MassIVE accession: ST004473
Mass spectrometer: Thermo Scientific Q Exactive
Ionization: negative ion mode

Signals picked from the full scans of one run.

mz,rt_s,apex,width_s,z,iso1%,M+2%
391.289,63,2.4e4,40,-,-,-
81.046,64,3.8e4,33,-,-,-
259.921,64,3.5e4,22,-,-,-
117.003,64,3.2e4,5,-,-,-
214.190,65,2.7e4,19,-,-,-
119.025,66,2.0e4,10,-,-,-
201.020,66,1.9e4,4,-,-,-
200.951,67,2.2e4,7,-,-,-
189.077,67,1.7e4,5,-,-,-
360.935,68,2.6e4,53,-,-,-
196.062,68,2.3e4,10,-,-,-
115.116,68,1.7e4,7,-,-,-
213.964,69,2.4e4,17,-,-,-
148.063,69,2.4e4,3,-,-,-
273.135,69,2.1e4,5,-,-,-
225.150,69,2.0e4,5,-,-,-
144.976,69,2.0e4,8,-,-,-
215.129,69,2.0e4,26,-,-,-
109.066,69,1.8e4,5,-,-,-
121.072,69,4.7e4,22,-,-,-
255.364,69,4.2e4,6,-,-,-
117.004,69,3.9e4,7,-,-,-
88.067,69,3.4e4,18,-,-,-
113.094,69,3.0e4,6,-,-,-
126.996,69,2.3e4,66,-,-,-
255.104,70,3.7e4,8,-,-,-
88.014,70,2.8e4,8,-,-,-
298.247,70,1.8e4,10,-,-,-
170.090,70,1.6e4,3,-,-,-
113.017,71,2.6e4,8,-,-,-
179.071,71,2.6e4,28,-,-,-
181.992,71,2.0e4,14,-,-,-
197.049,72,2.3e4,17,-,-,-
266.151,72,2.1e4,41,-,-,-
272.884,72,4.0e4,33,-,-,-
440.872,72,2.8e4,35,-,-,-
159.009,72,2.3e4,29,-,-,-
171.078,72,2.1e4,10,-,-,-
197.994,72,2.0e4,12,-,-,-
199.007,72,1.9e4,7,-,-,-
173.046,72,1.9e4,5,-,-,-
358.881,73,2.1e4,14,-,-,-
404.942,73,2.1e4,12,-,-,-
353.201,73,2.0e4,30,-,-,-
270.216,73,1.9e4,40,-,-,-
339.327,73,1.6e4,5,-,-,-
117.004,74,3.5e4,4,-,-,-
119.976,74,2.1e4,11,-,-,-
338.895,75,2.0e4,7,-,-,-
133.077,75,2.0e4,10,-,-,-
112.004,75,2.0e4,59,-,-,-
243.124,75,1.7e4,7,-,-,-
189.077,75,1.6e4,7,-,-,-
229.145,76,1.9e4,17,-,-,-
133.014,76,1.7e4,4,-,-,-
84.028,76,1.7e4,14,-,-,-
120.057,77,2.3e4,17,-,-,-
327.181,77,2.0e4,16,-,-,-
194.940,77,1.8e4,26,-,-,-
135.945,77,1.4e4,4,-,-,-
181.035,77,2.3e4,63,-,-,-
295.192,77,1.5e4,4,-,-,-
117.004,78,3.8e4,5,-,-,-
278.929,78,1.8e4,12,-,-,-
148.040,78,1.7e4,19,-,-,-
143.046,79,2.0e4,29,-,-,-
200.951,80,1.7e4,5,-,-,-
186.158,80,2.3e4,63,-,-,-
166.062,81,2.1e4,14,-,-,-
117.004,81,3.6e4,6,-,-,-
115.004,82,4.4e4,4,-,-,-
76.012,82,2.0e4,51,-,-,-
104.043,82,2.0e4,14,-,-,-
197.994,82,1.9e4,4,-,-,-
417.905,82,1.9e4,4,-,-,-
133.992,82,1.7e4,28,-,-,-
138.031,82,1.3e4,5,-,-,-
133.014,83,1.9e4,3,-,-,-
211.098,83,1.8e4,8,-,-,-
299.259,83,1.6e4,4,-,-,-
114.052,83,1.5e4,7,-,-,-
78.967,83,1.9e4,28,-,-,-
157.186,83,1.6e4,17,-,-,-
115.004,85,4.5e4,6,-,-,-
170.090,85,2.0e4,38,-,-,-
148.063,85,2.0e4,51,-,-,-
277.145,85,1.7e4,24,-,-,-
111.082,85,1.7e4,8,-,-,-
123.020,85,1.7e4,8,-,-,-
140.964,85,1.5e4,7,-,-,-
134.973,86,3.0e4,33,-,-,-
123.034,86,1.8e4,7,-,-,-
152.047,86,1.7e4,29,-,-,-
147.028,86,1.5e4,9,-,-,-
119.025,86,1.3e4,5,-,-,-
415.307,86,1.3e4,4,-,-,-
144.975,86,1.7e4,9,-,-,-
140.072,88,2.0e4,48,-,-,-
162.960,88,1.8e4,12,-,-,-
125.047,88,1.6e4,7,-,-,-
358.881,88,2.1e4,24,-,-,-
279.164,88,1.9e4,11,-,-,-
181.992,88,1.7e4,10,-,-,-
214.190,88,1.7e4,9,-,-,-
159.030,88,1.6e4,7,-,-,-
149.010,88,1.6e4,5,-,-,-
356.172,88,1.6e4,15,-,-,-
404.942,88,1.6e4,16,-,-,-
134.097,88,1.5e4,7,-,-,-
196.098,88,1.4e4,5,-,-,-
115.116,88,1.4e4,7,-,-,-
244.961,89,1.5e4,6,-,-,-
243.124,89,1.4e4,4,-,-,-
169.062,89,1.4e4,7,-,-,-
133.066,89,1.3e4,24,-,-,-
121.944,89,1.3e4,8,-,-,-
117.004,90,4.1e4,18,-,-,-
120.057,90,2.2e4,44,-,-,-
154.015,90,1.9e4,9,-,-,-
114.058,91,3.5e4,24,-,-,-
248.080,91,2.2e4,7,-,-,-
152.043,91,2.0e4,39,-,-,-
220.936,91,1.7e4,14,-,-,-
111.056,91,1.5e4,8,-,-,-
259.119,91,1.4e4,11,-,-,-
87.003,91,3.4e4,58,-,-,-
209.118,91,1.5e4,9,-,-,-
225.150,91,1.5e4,6,-,-,-
115.110,92,3.0e4,8,-,-,-
266.075,92,1.4e4,9,-,-,-
114.936,93,2.4e4,19,-,-,-
196.025,93,1.9e4,32,-,-,-
266.090,93,1.5e4,8,-,-,-
115.031,93,3.8e4,15,-,-,-
213.964,94,1.5e4,8,-,-,-
299.260,94,1.3e4,5,-,-,-
197.049,94,1.6e4,12,-,-,-
195.103,94,1.3e4,3,-,-,-
241.108,95,1.4e4,5,-,-,-
157.976,96,2.2e4,54,-,-,-
88.013,96,1.6e4,11,-,-,-
196.062,96,1.6e4,8,-,-,-
298.247,96,1.3e4,7,-,-,-
177.067,97,1.2e4,7,-,-,-
132.057,98,2.7e4,25,-,-,-
166.062,98,1.6e4,5,-,-,-
120.987,98,4.9e4,13,-,-,-
119.025,98,1.7e4,12,-,-,-
88.014,98,1.6e4,15,-,-,-
84.028,98,1.5e4,26,-,-,-
115.015,99,1.8e4,19,-,-,-
107.045,99,1.4e4,6,-,-,-
327.181,99,1.4e4,13,-,-,-
112.015,100,4.1e4,7,-,-,-
239.068,100,1.5e4,8,-,-,-
88.067,100,1.5e4,23,-,-,-
75.029,100,1.4e4,11,-,-,-
209.118,100,1.4e4,4,-,-,-
74.988,101,1.5e4,13,-,-,-
229.145,101,1.5e4,13,-,-,-
162.031,101,1.4e4,5,-,-,-
154.015,101,1.3e4,4,-,-,-
194.046,101,1.3e4,7,-,-,-
94.952,101,3.6e4,4,-,-,-
120.988,101,3.2e4,4,-,-,-
356.172,101,1.6e4,21,-,-,-
225.150,102,1.6e4,9,-,-,-
104.043,102,1.5e4,7,-,-,-
117.004,103,3.0e4,4,-,-,-
303.997,103,1.7e4,46,-,-,-
259.119,103,1.6e4,6,-,-,-
138.013,103,1.4e4,4,-,-,-
241.108,103,1.2e4,7,-,-,-
254.213,103,1.1e4,6,-,-,-
307.969,103,1.2e4,4,-,-,-
138.031,104,1.4e4,13,-,-,-
215.129,104,1.2e4,5,-,-,-
358.935,105,1.4e4,5,-,-,-
339.327,105,1.1e4,4,-,-,-
107.050,106,1.1e4,5,-,-,-
338.896,106,1.6e4,15,-,-,-
111.056,106,1.2e4,6,-,-,-
115.004,107,4.4e4,18,-,-,-
117.004,108,3.5e4,9,-,-,-
223.020,108,2.9e4,27,-,-,-
344.975,108,1.6e4,17,-,-,-
107.044,108,1.6e4,4,-,-,-
168.067,108,1.5e4,19,-,-,-
141.067,108,1.4e4,5,-,-,-
179.035,108,1.3e4,13,-,-,-
278.929,108,1.2e4,16,-,-,-
151.076,108,1.2e4,22,-,-,-
93.009,109,1.6e4,21,-,-,-
169.062,109,1.2e4,9,-,-,-
122.061,109,1.5e4,13,-,-,-
99.926,109,1.1e4,6,-,-,-
114.936,110,1.7e4,3,-,-,-
143.021,111,1.3e4,18,-,-,-
135.945,111,1.1e4,4,-,-,-
88.998,112,6.0e4,9,-,-,-
338.931,112,1.5e4,4,-,-,-
189.077,112,1.2e4,3,-,-,-
343.899,113,3.9e4,55,-,-,-
101.036,113,1.3e4,15,-,-,-
214.190,113,1.2e4,16,-,-,-
112.014,113,4.8e4,16,-,-,-
123.989,113,1.9e4,36,-,-,-
119.976,113,1.2e4,8,-,-,-
357.938,114,3.3e4,55,-,-,-
200.023,114,1.2e4,8,-,-,-
183.037,114,1.2e4,9,-,-,-
112.090,115,5.2e4,16,-,-,-
124.984,115,4.2e4,48,-,-,-
121.072,115,3.5e4,32,-,-,-
132.057,115,2.9e4,12,-,-,-
105.019,115,1.4e4,6,-,-,-
294.179,115,1.4e4,4,-,-,-
298.247,115,1.3e4,4,-,-,-
320.048,115,1.3e4,9,-,-,-
381.975,115,1.3e4,9,-,-,-
115.051,115,1.2e4,14,-,-,-
342.903,115,1.0e4,4,-,-,-
114.936,116,1.6e4,4,-,-,-
489.278,117,2.4e4,7,-,-,-
188.035,117,1.0e4,7,-,-,-
279.164,118,1.4e4,24,-,-,-
259.119,118,1.3e4,13,-,-,-
103.004,118,1.2e4,6,-,-,-
118.051,118,1.0e4,5,-,-,-
332.174,119,1.9e4,8,-,-,-
112.024,119,1.1e4,4,-,-,-
105.960,120,3.5e4,9,-,-,-
188.939,120,1.5e4,11,-,-,-
307.969,120,1.3e4,17,-,-,-
225.150,120,1.2e4,4,-,-,-
157.186,120,1.1e4,23,-,-,-
280.903,120,1.5e4,15,-,-,-
222.077,120,1.4e4,9,-,-,-
207.945,120,1.3e4,13,-,-,-
244.961,120,1.1e4,5,-,-,-
117.004,121,3.4e4,21,-,-,-
114.936,121,2.1e4,5,-,-,-
321.211,121,1.9e4,8,-,-,-
239.068,121,1.6e4,22,-,-,-
197.994,121,1.4e4,18,-,-,-
338.896,121,1.4e4,8,-,-,-
214.190,121,1.2e4,10,-,-,-
186.114,122,1.3e4,8,-,-,-
396.147,122,1.1e4,4,-,-,-
266.151,122,2.6e4,14,-,-,-
417.211,122,1.7e4,5,-,-,-
249.150,122,1.7e4,8,-,-,-
121.944,122,1.5e4,31,-,-,-
268.983,123,2.1e4,6,-,-,-
98.956,123,1.8e4,8,-,-,-
189.077,123,1.6e4,5,-,-,-
257.936,123,1.2e4,8,-,-,-
101.006,123,1.2e4,9,-,-,-
227.129,123,1.2e4,3,-,-,-
112.090,123,4.4e4,13,-,-,-
120.988,123,2.9e4,16,-,-,-
77.969,123,2.7e4,33,-,-,-
353.201,123,1.9e4,27,-,-,-
133.992,123,1.2e4,10,-,-,-
211.098,124,1.6e4,6,-,-,-
653.302,124,1.4e4,4,-,-,-
95.014,124,1.3e4,9,-,-,-
237.951,125,3.3e4,70,-,-,-
328.065,125,2.3e4,7,-,-,-
181.992,125,1.5e4,27,-,-,-
236.106,125,1.2e4,5,-,-,-
229.145,126,1.3e4,4,-,-,-
497.168,128,3.7e4,6,-,-,-
249.153,128,2.5e4,6,-,-,-
396.349,128,1.8e4,28,-,-,-
241.072,128,4.2e4,6,-,-,-
255.088,128,2.0e4,6,-,-,-
225.150,128,1.3e4,6,-,-,-
76.012,128,1.3e4,7,-,-,-
283.932,129,2.5e4,55,-,-,-
213.964,129,2.3e4,9,-,-,-
114.064,129,1.4e4,8,-,-,-
155.063,130,2.6e4,24,-,-,-
227.129,130,1.4e4,6,-,-,-
106.024,130,1.2e4,16,-,-,-
136.049,130,1.2e4,4,-,-,-
143.021,130,1.4e4,11,-,-,-
197.049,131,2.0e4,30,-,-,-
93.009,131,1.2e4,7,-,-,-
105.955,132,1.2e4,4,-,-,-
120.987,132,3.7e4,28,-,-,-
325.311,132,3.2e4,6,-,-,-
154.940,132,2.7e4,32,-,-,-
116.973,132,2.5e4,58,-,-,-
421.877,133,2.8e4,18,-,-,-
337.312,133,2.1e4,6,-,-,-
297.280,133,5.1e4,8,-,-,-
567.536,133,4.0e4,3,-,-,-
206.943,133,3.6e4,80,-,-,-
309.280,133,3.3e4,7,-,-,-
341.270,133,3.0e4,12,-,-,-
365.267,133,2.8e4,6,-,-,-
201.020,133,2.7e4,63,-,-,-
115.031,133,2.5e4,30,-,-,-
114.936,133,2.2e4,7,-,-,-
338.931,133,2.2e4,19,-,-,-
189.077,133,2.1e4,5,-,-,-
159.009,133,2.0e4,28,-,-,-
133.077,133,1.8e4,51,-,-,-
277.145,134,3.1e4,11,-,-,-
112.015,134,2.8e4,6,-,-,-
136.892,134,2.8e4,9,-,-,-
194.940,134,2.6e4,24,-,-,-
367.358,135,4.6e4,13,-,-,-
204.971,135,3.9e4,30,-,-,-
975.621,135,3.5e4,7,-,-,-
78.967,135,2.1e4,32,-,-,-
337.237,135,3.8e4,5,-,-,-
279.961,135,3.0e4,77,-,-,-
207.012,135,2.7e4,3,-,-,-
327.254,135,2.4e4,5,-,-,-
119.059,135,2.1e4,38,-,-,-
135.945,135,2.1e4,9,-,-,-
539.505,136,5.1e4,4,-,-,-
427.307,136,3.3e4,5,-,-,-
451.151,136,3.1e4,6,-,-,-
404.151,136,3.0e4,7,-,-,-
718.316,136,2.7e4,8,-,-,-
766.378,136,2.3e4,5,-,-,-
976.624,136,3.2e4,5,-,-,-
277.217,136,3.1e4,8,-,-,-
162.960,136,2.6e4,27,-,-,-
182.989,137,3.8e4,34,-,-,-
511.473,137,3.5e4,3,-,-,-
223.134,137,3.0e4,10,-,-,-
679.318,137,4.6e4,9,-,-,-
629.030,138,4.1e4,8,-,-,-
225.025,138,3.4e4,7,-,-,-
771.573,138,3.1e4,7,-,-,-
225.150,138,2.6e4,8,-,-,-
632.501,139,4.9e4,8,-,-,-
117.929,139,4.0e4,9,-,-,-
239.202,139,4.0e4,9,-,-,-
287.084,139,3.7e4,3,-,-,-
396.247,139,3.0e4,5,-,-,-
215.093,139,2.9e4,5,-,-,-
615.449,139,3.4e4,5,-,-,-
571.459,139,3.3e4,5,-,-,-
187.134,139,3.1e4,4,-,-,-
715.443,139,2.7e4,5,-,-,-
184.991,139,2.5e4,2,-,-,-
681.297,140,5.9e4,8,-,-,-
698.565,140,4.5e4,8,-,-,-
307.134,140,4.2e4,5,-,-,-
118.005,140,3.7e4,27,-,-,-
240.063,140,3.4e4,7,-,-,-
266.151,140,2.8e4,7,-,-,-
279.164,140,4.6e4,3,-,-,-
585.474,140,4.1e4,6,-,-,-
702.534,140,4.0e4,5,-,-,-
357.150,140,3.0e4,3,-,-,-
156.944,140,2.9e4,5,-,-,-
109.029,140,2.8e4,5,-,-,-
163.040,140,2.8e4,5,-,-,-
116.972,140,2.4e4,7,-,-,-
99.926,141,5.3e4,10,-,-,-
473.400,141,4.7e4,8,-,-,-
216.880,141,3.2e4,9,-,-,-
171.012,141,3.0e4,5,-,-,-
199.007,141,2.8e4,4,-,-,-
234.158,141,5.9e4,7,-,-,-
473.283,141,5.7e4,8,-,-,-
615.503,141,4.1e4,5,-,-,-
150.056,141,3.8e4,6,-,-,-
181.992,141,3.2e4,9,-,-,-
994.589,141,2.6e4,8,-,-,-
239.129,142,5.9e4,9,-,-,-
166.040,142,5.7e4,8,-,-,-
142.996,142,5.6e4,11,-,-,-
265.181,142,4.7e4,3,-,-,-
241.057,142,4.4e4,9,-,-,-
167.038,142,4.3e4,5,-,-,-
125.061,142,3.0e4,4,-,-,-
339.327,143,4.7e4,16,-,-,-
223.020,143,4.3e4,5,-,-,-
132.923,143,3.6e4,6,-,-,-
540.254,143,5.8e4,3,-,-,-
373.046,143,4.7e4,5,-,-,-
144.975,144,4.9e4,18,-,-,-
104.458,145,5.4e4,8,-,-,-
688.581,145,5.3e4,5,-,-,-
374.014,145,5.0e4,2,-,-,-
775.631,145,3.8e4,5,-,-,-
496.239,147,5.1e4,4,-,-,-
279.164,147,3.1e4,8,-,-,-
100.856,147,5.9e4,9,-,-,-
180.034,147,4.4e4,4,-,-,-
255.197,148,5.0e4,3,-,-,-
510.224,148,3.9e4,12,-,-,-
374.012,149,4.1e4,3,-,-,-
